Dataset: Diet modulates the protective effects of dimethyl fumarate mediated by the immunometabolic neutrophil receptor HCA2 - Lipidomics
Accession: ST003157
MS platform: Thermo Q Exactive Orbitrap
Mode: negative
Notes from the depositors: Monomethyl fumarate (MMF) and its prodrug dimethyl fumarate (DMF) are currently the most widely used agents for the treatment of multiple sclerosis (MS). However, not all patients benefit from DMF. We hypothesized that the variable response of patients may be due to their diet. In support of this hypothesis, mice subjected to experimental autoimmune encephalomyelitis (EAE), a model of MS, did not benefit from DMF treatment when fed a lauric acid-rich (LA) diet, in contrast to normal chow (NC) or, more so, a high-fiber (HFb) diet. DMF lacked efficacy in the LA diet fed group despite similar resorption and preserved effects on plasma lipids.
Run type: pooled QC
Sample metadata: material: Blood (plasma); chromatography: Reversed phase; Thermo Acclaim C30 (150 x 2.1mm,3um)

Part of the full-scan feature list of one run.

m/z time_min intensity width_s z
1074.5303 14.29 1.8e5 12 1
786.6059 14.29 1.6e5 22 1
869.6817 14.29 1.5e5 23 1
952.6317 14.29 1.4e5 22 -
1193.7941 14.29 1.1e5 13 1
1142.5166 14.29 9.3e4 13 1
1186.5659 14.29 8.6e4 22 1
1321.3328 14.29 7.9e4 10 1
1254.5529 14.29 7.2e4 22 1
1088.6073 14.29 6.6e4 17 -
1178.5411 14.29 6.0e4 13 1
1147.7871 14.29 5.8e4 11 1
1278.4879 14.29 5.7e4 13 1
1156.5953 14.29 4.9e4 13 -
976.6355 14.29 4.4e4 22 1
1346.4809 14.29 4.3e4 18 -
1084.4849 14.29 4.1e4 10 -
922.6576 14.29 3.8e4 11 -
1152.4702 14.29 3.7e4 10 -
840.6614 14.33 7.4e5 14 1
892.6482 14.33 7.1e5 21 1
910.6587 14.33 4.8e5 19 -
906.5887 14.33 2.6e5 13 1
908.6452 14.33 2.2e5 23 1
974.5763 14.33 1.4e5 13 1
960.6362 14.33 1.1e5 21 1
830.6339 14.33 1.1e5 9 -
1042.5646 14.33 1.0e5 16 1
978.6477 14.33 7.8e4 19 -
1028.6250 14.33 7.5e4 18 1
1110.5518 14.33 7.5e4 13 1
1096.6112 14.33 5.2e4 16 1
1046.6361 14.33 5.0e4 16 -
794.6556 14.37 3.5e5 14 1
748.5330 14.37 4.6e4 8 -
966.6993 14.37 4.0e4 8 -
940.6753 14.40 2.8e5 14 1
1225.8199 14.40 2.0e5 14 1
889.6778 14.40 1.5e5 14 1
1179.8158 14.40 1.3e5 12 1
